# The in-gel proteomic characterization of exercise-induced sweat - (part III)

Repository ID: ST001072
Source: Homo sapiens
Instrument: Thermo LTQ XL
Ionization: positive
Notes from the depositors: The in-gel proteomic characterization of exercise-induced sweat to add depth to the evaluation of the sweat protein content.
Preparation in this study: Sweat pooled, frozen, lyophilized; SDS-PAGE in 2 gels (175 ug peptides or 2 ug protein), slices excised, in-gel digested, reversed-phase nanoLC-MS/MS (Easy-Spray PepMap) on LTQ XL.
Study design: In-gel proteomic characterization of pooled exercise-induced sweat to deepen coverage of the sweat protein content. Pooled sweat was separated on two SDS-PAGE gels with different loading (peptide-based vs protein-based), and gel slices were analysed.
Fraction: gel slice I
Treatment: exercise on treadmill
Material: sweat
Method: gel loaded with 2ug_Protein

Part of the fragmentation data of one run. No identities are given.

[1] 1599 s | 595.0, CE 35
|m/z (Th)|I(rel)|
|-----|-----|
|200.0|4|
|232.0|16|
|234.1|2|
|265.0|11|
|266.0|65|
|276.1|2|
|352.1|41|
|384.1|4|
|386.1|17|
|418.1|100|
|419.1|6|
|443.1|6|
|472.1|15|
|475.1|42|
|481.0|2|
|488.0|9|
|513.1|3|
|559.0|2|
|561.1|5|
|576.2|4|
|577.2|13|
|578.1|40|

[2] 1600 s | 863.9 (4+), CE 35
|m/z (Th)|I(rel)|
|-----|-----|
|513.4|11|
|647.3|3|
|787.4|3|
|790.5|4|
|794.4|30|
|795.0|100|
|805.5|7|
|846.6|4|
|883.9|28|
|888.5|8|
|898.3|3|
|907.6|10|
|927.2|6|
|936.6|20|
|951.0|5|
|960.3|14|
|974.7|3|
|984.0|9|
|1058.9|6|
|1059.6|11|
|1068.9|7|
|1148.0|2|

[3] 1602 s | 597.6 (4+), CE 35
|m/z (Th)|I(rel)|
|-----|-----|
|266.1|10|
|268.0|8|
|336.0|6|
|352.0|6|
|354.1|13|
|386.1|6|
|388.1|5|
|420.1|25|
|421.1|5|
|428.0|8|
|459.9|5|
|477.1|8|
|511.9|8|
|562.0|8|
|563.1|7|
|579.1|12|
|580.1|100|
|581.1|18|
|683.3|8|
|721.0|94|
|762.2|6|
|767.1|9|

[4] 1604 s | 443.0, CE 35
|m/z (Th)|I(rel)|
|-----|-----|
|156.0|5|
|178.0|4|
|200.1|34|
|232.1|11|
|234.1|4|
|265.0|29|
|266.0|100|
|323.2|16|
|334.1|4|
|336.1|12|
|351.1|7|
|352.2|6|
|383.3|4|
|384.2|5|
|397.4|4|
|407.3|5|
|408.2|4|
|423.6|7|
|424.3|17|
|425.1|32|
|426.1|62|
|433.1|4|

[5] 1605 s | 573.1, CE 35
|m/z (Th)|I(rel)|
|-----|-----|
|178.1|7|
|193.0|3|
|210.0|100|
|255.1|2|
|383.0|1|
|403.2|3|
|404.1|5|
|421.0|6|
|459.2|6|
|537.5|2|
|538.2|2|
|553.0|1|
|554.5|7|
|555.4|21|
|556.1|46|

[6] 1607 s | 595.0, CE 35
|m/z (Th)|I(rel)|
|-----|-----|
|200.1|3|
|232.0|14|
|234.1|2|
|265.2|15|
|266.0|59|
|352.1|35|
|384.1|4|
|385.3|3|
|386.1|15|
|418.1|100|
|419.1|5|
|443.1|4|
|472.2|14|
|475.1|39|
|488.2|7|
|504.0|2|
|513.3|2|
|560.4|2|
|561.0|4|
|576.2|5|
|577.4|18|
|578.1|31|

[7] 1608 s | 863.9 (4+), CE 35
|m/z (Th)|I(rel)|
|-----|-----|
|513.4|10|
|647.4|3|
|708.6|3|
|790.4|6|
|794.2|12|
|794.9|100|
|796.0|3|
|804.7|3|
|805.5|4|
|846.5|8|
|884.0|23|
|888.4|9|
|907.3|7|
|927.2|6|
|936.6|16|
|950.7|5|
|960.2|13|
|974.7|3|
|983.7|5|
|1059.0|8|
|1059.7|8|
|1068.9|5|

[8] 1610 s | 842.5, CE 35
|m/z (Th)|I(rel)|
|-----|-----|
|272.2|11|
|436.3|26|
|454.2|14|
|535.4|18|
|553.4|16|
|571.6|8|
|772.1|9|
|773.0|10|
|780.5|11|
|783.1|10|
|797.9|11|
|798.6|40|
|805.8|9|
|806.8|10|
|811.2|7|
|812.5|12|
|819.3|10|
|821.7|12|
|823.9|45|
|824.7|100|
|825.7|13|
|832.9|17|

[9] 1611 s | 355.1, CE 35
|m/z (Th)|I(rel)|
|-----|-----|
|267.0|100|
|269.1|2|
|284.9|18|
|311.1|1|
|336.6|3|
|337.2|6|
|338.2|3|
|339.2|4|

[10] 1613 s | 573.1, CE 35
|m/z (Th)|I(rel)|
|-----|-----|
|178.0|6|
|193.1|2|
|210.0|100|
|255.0|2|
|256.1|1|
|383.1|1|
|386.1|1|
|403.0|2|
|404.2|6|
|421.0|5|
|459.0|5|
|526.8|1|
|536.8|2|
|538.0|3|
|553.1|1|
|554.3|5|
|555.2|23|
|556.0|46|
|564.2|1|

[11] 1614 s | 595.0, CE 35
|m/z (Th)|I(rel)|
|-----|-----|
|200.1|4|
|232.0|16|
|234.0|2|
|265.0|13|
|266.0|65|
|352.1|38|
|384.1|4|
|386.0|19|
|418.0|100|
|419.1|4|
|443.2|5|
|472.2|12|
|475.1|40|
|488.2|6|
|513.2|2|
|560.0|2|
|561.1|6|
|575.8|2|
|576.5|7|
|577.4|16|
|578.2|41|
|585.6|2|

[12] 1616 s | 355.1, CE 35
|m/z (Th)|I(rel)|
|-----|-----|
|267.0|100|
|269.1|2|
|284.8|16|
|336.3|2|
|337.2|9|
|338.1|3|
|339.1|4|

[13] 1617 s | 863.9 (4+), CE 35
|m/z (Th)|I(rel)|
|-----|-----|
|513.4|11|
|790.3|6|
|794.1|9|
|794.9|100|
|805.5|6|
|806.5|5|
|842.2|7|
|846.5|12|
|883.8|16|
|888.6|9|
|907.6|9|
|927.1|6|
|936.0|7|
|936.9|13|
|951.0|7|
|960.4|12|
|973.1|6|
|974.5|7|
|981.2|5|
|984.0|7|
|1059.1|9|
|1059.8|13|

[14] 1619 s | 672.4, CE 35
|m/z (Th)|I(rel)|
|-----|-----|
|226.0|2|
|255.1|5|
|272.2|2|
|368.2|2|
|541.8|2|
|549.8|1|
|550.8|4|
|567.4|3|
|589.7|2|
|590.5|2|
|599.2|2|
|607.1|9|
|608.1|2|
|628.6|13|
|637.3|1|
|645.6|4|
|651.9|1|
|653.9|20|
|654.7|27|
|655.6|2|
|662.7|100|
|663.6|12|

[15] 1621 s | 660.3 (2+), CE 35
|m/z (Th)|I(rel)|
|-----|-----|
|226.0|2|
|265.1|1|
|283.1|5|
|301.1|2|
|350.2|6|
|351.3|4|
|368.1|5|
|369.3|2|
|386.2|3|
|396.1|10|
|414.2|4|
|453.9|9|
|510.4|2|
|567.5|7|
|606.3|2|
|642.6|7|
|651.5|6|
|696.4|6|
|809.5|2|
|906.6|100|
|1019.7|3|
|1076.7|3|

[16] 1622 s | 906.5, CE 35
|m/z (Th)|I(rel)|
|-----|-----|
|340.2|35|
|386.2|20|
|387.3|20|
|403.1|15|
|404.3|14|
|421.2|16|
|451.2|17|
|503.4|32|
|532.3|17|
|567.4|100|
|613.4|15|
|614.3|15|
|631.4|54|
|678.4|19|
|696.4|46|
|732.4|12|
|742.5|23|
|760.4|95|
|778.5|37|
|819.6|14|
|888.5|77|
|889.5|38|

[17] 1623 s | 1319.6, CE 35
|m/z (Th)|I(rel)|
|-----|-----|
|503.4|1|
|567.4|8|
|606.3|1|
|631.3|2|
|678.4|1|
|696.4|3|
|735.3|1|
|760.5|4|
|888.5|3|
|889.6|1|
|906.6|27|
|1019.7|2|
|1076.6|6|
|1155.7|3|
|1156.7|1|
|1173.6|3|
|1190.7|5|
|1283.6|2|
|1284.7|7|
|1301.8|100|
|1302.8|6|

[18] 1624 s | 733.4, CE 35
|m/z (Th)|I(rel)|
|-----|-----|
|226.1|10|
|234.1|4|
|244.2|48|
|245.1|29|
|262.2|49|
|318.2|3|
|342.1|11|
|357.4|19|
|359.3|22|
|360.2|8|
|377.2|100|
|445.2|3|
|462.2|16|
|472.3|12|
|473.2|4|
|490.2|29|
|587.5|3|
|635.0|3|
|698.5|8|
|714.6|5|
|715.5|17|
|716.5|69|

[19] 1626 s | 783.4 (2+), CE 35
|m/z (Th)|I(rel)|
|-----|-----|
|291.2|1|
|492.2|2|
|621.9|1|
|661.6|4|
|662.3|2|
|670.7|100|
|671.6|2|
|961.6|3|
|962.7|1|
|1049.7|2|
|1074.7|1|

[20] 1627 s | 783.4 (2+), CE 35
|m/z (Th)|I(rel)|
|-----|-----|
|291.2|1|
|492.2|2|
|622.2|2|
|661.5|6|
|662.3|1|
|670.6|100|
|961.7|5|
|1049.7|2|
|1074.7|2|

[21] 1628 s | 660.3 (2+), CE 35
|m/z (Th)|I(rel)|
|-----|-----|
|226.1|1|
|283.2|5|
|301.2|2|
|350.2|6|
|351.2|3|
|368.1|6|
|369.2|2|
|386.2|3|
|396.2|9|
|414.2|5|
|453.8|9|
|510.3|2|
|567.5|6|
|606.5|2|
|641.5|2|
|642.6|9|
|651.4|7|
|696.4|6|
|809.4|1|
|906.6|100|
|1019.7|2|
|1076.8|3|

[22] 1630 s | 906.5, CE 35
|m/z (Th)|I(rel)|
|-----|-----|
|340.3|30|
|386.3|18|
|387.2|21|
|403.2|18|
|404.2|19|
|421.2|15|
|451.3|18|
|503.4|25|
|532.4|12|
|567.4|100|
|613.4|15|
|631.4|43|
|661.6|13|
|678.4|20|
|679.5|18|
|696.4|39|
|742.5|24|
|760.5|95|
|778.5|44|
|887.5|18|
|888.6|64|
|889.6|40|

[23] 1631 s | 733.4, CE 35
|m/z (Th)|I(rel)|
|-----|-----|
|226.1|11|
|234.2|6|
|244.2|52|
|245.2|24|
|262.1|53|
|318.2|4|
|342.1|12|
|357.3|19|
|359.2|22|
|360.2|8|
|377.3|100|
|445.3|4|
|462.3|17|
|472.3|14|
|473.2|5|
|490.3|28|
|587.4|4|
|619.4|3|
|698.4|8|
|714.8|7|
|715.6|21|
|716.5|71|

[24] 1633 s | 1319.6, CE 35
|m/z (Th)|I(rel)|
|-----|-----|
|503.4|2|
|567.3|9|
|631.3|2|
|696.5|3|
|760.3|5|
|871.7|1|
|888.6|4|
|889.6|2|
|898.2|2|
|906.7|26|
|1019.8|1|
|1076.6|7|
|1138.3|1|
|1155.7|2|
|1173.3|1|
|1174.0|1|
|1190.6|4|
|1283.7|2|
|1284.8|8|
|1301.1|7|
|1301.8|100|
|1302.8|7|

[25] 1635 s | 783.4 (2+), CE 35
|m/z (Th)|I(rel)|
|-----|-----|
|291.2|1|
|492.2|2|
|606.5|1|
|621.9|2|
|661.6|7|
|670.6|100|
|961.6|5|
|1049.7|2|
|1074.7|1|

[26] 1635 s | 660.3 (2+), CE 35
|m/z (Th)|I(rel)|
|-----|-----|
|265.1|2|
|283.2|4|
|301.3|2|
|350.2|6|
|351.2|3|
|368.1|6|
|369.2|2|
|386.4|2|
|396.2|10|
|414.3|4|
|453.8|10|
|510.3|2|
|567.3|7|
|641.5|2|
|642.5|7|
|643.2|3|
|651.4|6|
|696.5|5|
|888.7|2|
|906.6|100|
|1019.7|2|
|1076.7|4|

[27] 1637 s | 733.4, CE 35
|m/z (Th)|I(rel)|
|-----|-----|
|226.2|13|
|234.2|4|
|244.1|51|
|245.2|28|
|262.1|53|
|318.1|4|
|342.2|13|
|357.3|21|
|359.1|28|
|360.1|9|
|377.1|100|
|462.3|16|
|472.3|15|
|473.3|5|
|490.2|28|
|559.4|3|
|619.5|5|
|688.4|3|
|698.5|8|
|714.5|5|
|715.6|24|
|716.4|66|

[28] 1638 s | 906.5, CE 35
|m/z (Th)|I(rel)|
|-----|-----|
|340.3|25|
|386.3|21|
|387.2|24|
|403.2|15|
|404.2|17|
|503.4|25|
|520.4|18|
|567.4|100|
|613.4|15|
|614.4|15|
|631.4|50|
|678.5|21|
|696.4|42|
|732.5|12|
|742.5|24|
|743.4|14|
|760.5|84|
|778.6|32|
|819.5|20|
|887.6|17|
|888.5|73|
|889.6|45|

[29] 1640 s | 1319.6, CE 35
|m/z (Th)|I(rel)|
|-----|-----|
|503.5|1|
|567.4|7|
|631.5|2|
|696.4|3|
|735.5|1|
|742.5|1|
|760.6|4|
|888.5|3|
|906.6|25|
|913.1|1|
|1016.6|1|
|1019.7|2|
|1027.5|1|
|1076.6|6|
|1155.7|3|
|1173.7|3|
|1190.1|2|
|1190.7|5|
|1283.7|2|
|1284.7|8|
|1301.7|100|
|1302.8|6|

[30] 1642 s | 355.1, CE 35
|m/z (Th)|I(rel)|
|-----|-----|
|267.0|100|
|269.1|2|
|284.4|2|
|285.0|16|
|336.4|2|
|337.1|6|
|338.2|2|
|339.1|5|

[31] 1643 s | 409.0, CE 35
|m/z (Th)|I(rel)|
|-----|-----|
|232.0|41|
|234.0|13|
|260.0|12|
|266.0|26|
|274.0|15|
|286.2|12|
|318.1|56|
|320.1|24|
|322.4|28|
|323.1|66|
|355.0|10|
|362.3|10|
|363.1|17|
|365.1|12|
|380.3|9|
|389.2|10|
|390.3|43|
|391.1|100|
|392.2|42|
|398.3|12|
|399.4|12|
|400.6|9|

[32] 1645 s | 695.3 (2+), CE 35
|m/z (Th)|I(rel)|
|-----|-----|
|421.2|11|
|481.3|34|
|482.3|19|
|483.4|13|
|484.2|13|
|540.4|16|
|566.6|28|
|568.4|26|
|579.5|11|
|580.9|14|
|669.5|14|
|675.3|33|
|676.4|44|
|677.2|53|
|678.1|39|
|679.4|22|
|684.7|11|
|685.4|18|
|686.2|20|
|822.5|70|
|969.6|100|
|1132.6|57|

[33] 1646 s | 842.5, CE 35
|m/z (Th)|I(rel)|
|-----|-----|
|272.2|7|
|353.1|6|
|436.2|22|
|454.2|13|
|472.4|9|
|513.6|12|
|535.2|11|
|553.3|14|
|571.5|7|
|631.3|9|
|728.0|8|
|772.0|7|
|790.8|14|
|796.9|7|
|798.1|16|
|798.8|36|
|806.3|9|
|807.6|7|
|812.7|6|
|819.7|7|
|823.9|33|
|824.9|100|

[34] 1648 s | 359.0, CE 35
|m/z (Th)|I(rel)|
|-----|-----|
|175.0|3|
|187.0|5|
|244.0|3|
|245.2|4|
|268.0|4|
|269.1|12|
|270.1|16|
|271.0|7|
|273.1|6|
|287.1|3|
|288.0|4|
|313.3|4|
|315.1|4|
|323.3|4|
|327.0|5|
|329.7|3|
|331.2|3|
|341.0|100|
|342.1|8|
|349.7|6|
|350.6|3|
|359.1|3|

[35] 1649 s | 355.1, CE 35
|m/z (Th)|I(rel)|
|-----|-----|
|267.0|100|
|269.0|2|
|284.4|3|
|285.0|13|
|309.0|1|
|336.5|3|
|337.2|6|
|338.2|3|
|339.2|5|

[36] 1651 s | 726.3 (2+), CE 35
|m/z (Th)|I(rel)|
|-----|-----|
|288.3|14|
|389.4|16|
|557.4|100|
|606.5|15|
|609.4|49|
|612.0|16|
|661.2|9|
|682.3|10|
|706.2|17|
|707.8|44|
|708.7|37|
|709.7|13|
|716.6|14|
|717.5|70|
|846.6|58|
|895.5|47|
|975.6|49|
|1063.4|15|
|1104.7|49|
|1164.6|22|
|1217.8|9|
|1277.7|16|

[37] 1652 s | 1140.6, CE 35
|m/z (Th)|I(rel)|
|-----|-----|
|488.5|2|
|513.5|2|
|554.1|1|
|571.2|1|
|589.5|2|
|608.3|1|
|635.4|2|
|653.3|2|
|702.4|1|
|748.4|2|
|764.2|2|
|766.5|3|
|831.4|4|
|877.5|4|
|895.6|5|
|930.6|4|
|976.5|2|
|994.6|6|
|1047.3|2|
|1076.7|100|
|1093.7|4|
|1122.5|4|

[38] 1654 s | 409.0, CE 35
|m/z (Th)|I(rel)|
|-----|-----|
|232.0|31|
|234.2|13|
|260.1|12|
|264.9|11|
|266.0|20|
|274.1|12|
|286.1|12|
|302.1|11|
|318.0|43|
|320.1|24|
|322.4|16|
|323.1|71|
|363.1|16|
|364.0|12|
|365.0|13|
|366.3|15|
|373.1|11|
|380.1|11|
|390.2|48|
|391.2|100|
|392.2|28|
|399.9|9|

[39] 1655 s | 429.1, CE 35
|m/z (Th)|I(rel)|
|-----|-----|
|209.0|2|
|318.4|2|
|319.1|4|
|325.1|1|
|336.1|1|
|338.1|1|
|341.1|100|
|343.1|3|
|357.2|1|
|357.9|3|
|358.7|11|
|368.2|2|
|369.2|1|
|383.1|1|
|385.2|3|
|393.1|2|
|409.1|1|
|410.3|9|
|411.2|9|
|412.1|2|
|419.7|7|
|420.5|2|

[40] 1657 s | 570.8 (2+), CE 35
|m/z (Th)|I(rel)|
|-----|-----|
|246.3|17|
|255.1|14|
|292.1|17|
|357.3|24|
|375.3|29|
|455.3|17|
|488.4|49|
|499.0|73|
|536.4|17|
|539.0|40|
|552.2|22|
|553.3|33|
|554.3|64|
|561.9|27|
|587.4|90|
|653.4|44|
|686.5|63|
|740.3|31|
|766.4|40|
|849.6|100|
|895.5|23|
|994.4|29|

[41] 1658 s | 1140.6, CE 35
|m/z (Th)|I(rel)|
|-----|-----|
|488.3|2|
|513.6|2|
|536.2|2|
|554.4|2|
|571.5|1|
|589.3|3|
|635.3|2|
|653.4|3|
|702.4|2|
|764.4|1|
|766.4|3|
|813.5|2|
|831.6|3|
|877.6|4|
|895.6|5|
|930.6|5|
|976.7|2|
|994.6|5|
|1047.5|2|
|1076.7|100|
|1093.5|3|
|1122.6|2|

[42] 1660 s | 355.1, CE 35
|m/z (Th)|I(rel)|
|-----|-----|
|267.0|100|
|269.0|2|
|284.9|19|
|311.2|1|
|327.1|1|
|336.4|2|
|337.2|8|
|338.3|3|
|339.2|4|

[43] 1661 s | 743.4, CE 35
|m/z (Th)|I(rel)|
|-----|-----|
|255.1|24|
|272.3|15|
|320.2|18|
|337.1|18|
|426.3|7|
|436.3|16|
|454.2|14|
|472.4|11|
|654.6|6|
|664.5|8|
|675.5|16|
|676.4|7|
|681.5|9|
|699.5|67|
|707.5|10|
|708.5|11|
|713.7|10|
|714.4|6|
|724.9|36|
|725.5|100|
|726.4|30|
|733.3|7|

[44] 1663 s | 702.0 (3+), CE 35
|m/z (Th)|I(rel)|
|-----|-----|
|223.2|8|
|251.0|5|
|304.1|2|
|364.2|3|
|473.0|5|
|547.4|5|
|580.9|8|
|612.9|4|
|618.9|6|
|684.8|7|
|690.7|3|
|692.8|5|
|694.0|8|
|732.6|7|
|754.9|2|
|805.5|16|
|806.2|10|
|862.3|5|
|871.0|31|
|871.6|18|
|918.8|14|
|927.8|100|

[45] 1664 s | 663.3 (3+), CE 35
|m/z (Th)|I(rel)|
|-----|-----|
|304.2|33|
|414.3|14|
|460.0|20|
|547.4|44|
|580.9|33|
|581.6|16|
|584.4|19|
|607.1|67|
|626.0|49|
|638.6|19|
|694.2|14|
|703.2|49|
|732.5|39|
|733.6|12|
|752.7|54|
|788.2|77|
|828.4|16|
|843.1|29|
|843.8|23|
|845.6|100|
|846.3|76|
|918.7|12|

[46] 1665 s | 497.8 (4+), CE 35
|m/z (Th)|I(rel)|
|-----|-----|
|278.7|27|
|357.4|12|
|366.8|25|
|415.0|15|
|416.4|18|
|457.3|17|
|460.0|100|
|471.6|14|
|515.6|26|
|524.4|83|
|525.1|33|
|580.8|18|
|581.6|11|
|584.4|18|
|625.9|25|
|629.8|10|
|638.5|54|
|639.2|30|
|694.0|13|
|703.0|39|
|703.6|26|
|828.6|11|

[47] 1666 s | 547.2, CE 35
|m/z (Th)|I(rel)|
|-----|-----|
|175.0|18|
|215.1|2|
|226.1|2|
|241.1|4|
|244.1|3|
|252.1|3|
|259.1|4|
|269.1|4|
|286.2|7|
|287.2|8|
|304.2|100|
|326.2|3|
|344.2|3|
|355.1|3|
|373.3|4|
|398.2|2|
|455.5|2|
|512.3|10|
|513.4|4|
|528.6|3|
|529.5|19|
|530.4|42|

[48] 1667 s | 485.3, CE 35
|m/z (Th)|I(rel)|
|-----|-----|
|186.0|7|
|226.1|8|
|281.3|4|
|283.2|6|
|299.2|3|
|301.2|6|
|315.2|12|
|352.3|9|
|357.3|5|
|370.3|47|
|372.1|8|
|378.3|5|
|379.2|4|
|396.3|100|
|400.2|19|
|414.3|6|
|425.1|12|
|449.3|3|
|450.4|7|
|457.4|5|
|467.3|50|
|468.3|10|

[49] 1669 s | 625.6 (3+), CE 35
|m/z (Th)|I(rel)|
|-----|-----|
|301.3|3|
|304.1|10|
|459.8|5|
|471.4|5|
|547.3|14|
|581.0|18|
|591.1|20|
|605.0|4|
|607.2|6|
|608.3|9|
|614.2|6|
|693.9|5|
|703.0|26|
|703.7|7|
|715.4|4|
|732.5|13|
|752.7|27|
|786.7|16|
|788.1|37|
|836.8|6|
|845.7|100|
|918.6|3|

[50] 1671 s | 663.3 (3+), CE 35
|m/z (Th)|I(rel)|
|-----|-----|
|304.2|35|
|414.3|16|
|460.0|23|
|547.4|50|
|581.0|29|
|581.6|19|
|584.4|17|
|607.0|85|
|626.1|63|
|638.5|13|
|694.2|16|
|703.2|56|
|732.5|43|
|733.5|14|
|752.7|57|
|788.0|52|
|788.7|38|
|828.5|17|
|843.3|51|
|845.5|94|
|846.3|100|
|918.6|13|

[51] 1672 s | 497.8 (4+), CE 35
|m/z (Th)|I(rel)|
|-----|-----|
|278.8|24|
|304.2|9|
|357.2|8|
|366.9|28|
|414.9|18|
|416.5|17|
|457.4|23|
|460.0|100|
|471.3|12|
|488.9|8|
|515.5|18|
|524.6|97|
|536.1|9|
|547.4|8|
|580.9|20|
|581.6|10|
|584.4|20|
|626.0|30|
|638.6|76|
|694.1|17|
|703.3|58|
|828.5|9|

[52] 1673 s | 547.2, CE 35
|m/z (Th)|I(rel)|
|-----|-----|
|175.1|17|
|226.1|2|
|241.1|5|
|252.2|3|
|259.1|3|
|269.3|3|
|286.2|7|
|287.2|7|
|304.1|100|
|326.2|4|
|344.2|3|
|355.3|3|
|373.4|3|
|455.3|2|
|501.1|3|
|511.1|2|
|512.3|9|
|513.3|5|
|528.6|6|
|529.3|15|
|530.3|46|
|538.2|2|

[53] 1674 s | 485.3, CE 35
|m/z (Th)|I(rel)|
|-----|-----|
|186.0|7|
|226.1|7|
|283.3|6|
|301.2|6|
|315.2|11|
|352.3|9|
|357.2|8|
|370.3|45|
|372.2|7|
|378.2|7|
|379.3|5|
|396.3|100|
|400.2|18|
|414.3|7|
|425.1|25|
|439.2|4|
|450.3|6|
|456.3|5|
|457.4|5|
|466.7|13|
|467.4|54|
|468.3|13|

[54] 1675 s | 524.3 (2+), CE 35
|m/z (Th)|I(rel)|
|-----|-----|
|175.1|2|
|186.2|1|
|304.2|14|
|366.7|3|
|416.5|5|
|460.0|7|
|480.2|2|
|485.6|2|
|488.3|1|
|490.1|2|
|505.5|3|
|506.3|10|
|507.0|4|
|515.5|100|
|547.4|16|
|548.4|2|
|613.5|1|
|663.7|3|
|675.5|2|
|726.5|3|
|732.5|6|
|744.5|4|

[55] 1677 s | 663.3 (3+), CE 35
|m/z (Th)|I(rel)|
|-----|-----|
|304.2|19|
|414.4|9|
|459.9|12|
|547.4|28|
|581.1|27|
|584.5|10|
|601.2|8|
|606.9|43|
|626.0|31|
|638.5|9|
|651.8|9|
|702.9|22|
|703.6|10|
|732.5|26|
|752.7|32|
|788.0|34|
|788.6|19|
|828.6|7|
|843.3|29|
|845.8|100|
|918.6|8|
|938.3|9|

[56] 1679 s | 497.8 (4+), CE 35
|m/z (Th)|I(rel)|
|-----|-----|
|278.8|26|
|304.2|8|
|357.3|8|
|366.9|29|
|415.0|15|
|416.3|12|
|457.4|20|
|460.0|100|
|471.5|15|
|515.4|15|
|524.5|89|
|580.9|16|
|581.6|10|
|584.4|17|
|626.0|25|
|638.5|49|
|639.2|27|
|694.0|11|
|703.0|42|
|703.7|19|
|713.6|8|
|828.5|8|

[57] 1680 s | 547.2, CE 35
|m/z (Th)|I(rel)|
|-----|-----|
|175.2|19|
|226.2|3|
|241.3|5|
|259.2|5|
|269.2|4|
|286.1|9|
|287.2|7|
|304.1|100|
|326.2|3|
|344.2|3|
|355.3|3|
|373.2|4|
|413.2|3|
|432.5|4|
|438.0|3|
|511.2|4|
|512.3|10|
|513.3|6|
|526.7|3|
|528.5|9|
|529.5|28|
|530.4|44|

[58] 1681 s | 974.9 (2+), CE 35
|m/z (Th)|I(rel)|
|-----|-----|
|549.3|12|
|561.5|8|
|650.3|5|
|678.4|26|
|690.5|5|
|769.6|9|
|790.4|11|
|807.5|62|
|808.4|6|
|855.1|5|
|860.6|6|
|917.5|13|
|942.7|6|
|956.6|8|
|957.7|28|
|1032.5|6|
|1142.8|100|
|1143.8|21|
|1253.8|9|
|1271.7|23|
|1272.8|5|
|1400.8|15|

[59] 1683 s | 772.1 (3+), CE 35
|m/z (Th)|I(rel)|
|-----|-----|
|493.2|15|
|500.3|15|
|508.0|22|
|528.3|16|
|641.9|14|
|643.3|34|
|644.3|12|
|650.8|18|
|657.3|10|
|690.4|45|
|691.3|19|
|692.3|12|
|736.4|15|
|741.3|10|
|750.4|13|
|753.4|48|
|754.4|100|
|755.5|25|
|897.6|19|
|1014.6|33|
|1026.7|26|
|1300.8|19|

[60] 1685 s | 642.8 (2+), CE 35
|m/z (Th)|I(rel)|
|-----|-----|
|249.1|17|
|277.0|9|
|288.2|4|
|416.2|11|
|496.4|4|
|528.2|4|
|545.4|13|
|561.4|6|
|577.3|7|
|596.3|6|
|606.5|4|
|622.0|8|
|624.0|12|
|625.3|34|
|626.1|4|
|632.9|4|
|633.9|4|
|708.5|20|
|823.6|31|
|951.6|8|
|991.6|6|
|1008.7|100|

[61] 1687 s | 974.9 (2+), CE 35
|m/z (Th)|I(rel)|
|-----|-----|
|521.4|5|
|549.3|13|
|561.4|5|
|650.4|5|
|661.4|6|
|678.4|21|
|769.6|10|
|779.5|6|
|790.5|12|
|807.5|50|
|808.5|7|
|860.7|5|
|917.6|16|
|956.4|6|
|957.6|27|
|1032.5|9|
|1142.8|100|
|1143.8|16|
|1253.8|6|
|1271.8|20|
|1272.8|6|
|1400.8|13|

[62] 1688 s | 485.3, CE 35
|m/z (Th)|I(rel)|
|-----|-----|
|186.0|8|
|226.2|9|
|283.2|6|
|301.2|5|
|315.1|13|
|352.3|7|
|357.3|6|
|370.4|37|
|372.3|7|
|378.3|5|
|379.2|5|
|396.3|100|
|400.3|17|
|414.2|5|
|425.0|32|
|439.2|7|
|449.3|6|
|450.3|8|
|457.5|5|
|466.6|13|
|467.4|60|
|468.3|14|

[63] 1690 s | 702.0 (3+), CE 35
|m/z (Th)|I(rel)|
|-----|-----|
|223.1|7|
|251.2|5|
|473.0|4|
|536.2|25|
|581.0|8|
|593.7|6|
|612.9|5|
|637.2|5|
|683.8|19|
|684.5|9|
|685.3|5|
|689.9|4|
|692.6|40|
|693.2|15|
|694.0|8|
|732.6|6|
|755.0|3|
|805.7|26|
|862.2|3|
|871.3|47|
|918.8|15|
|927.8|100|
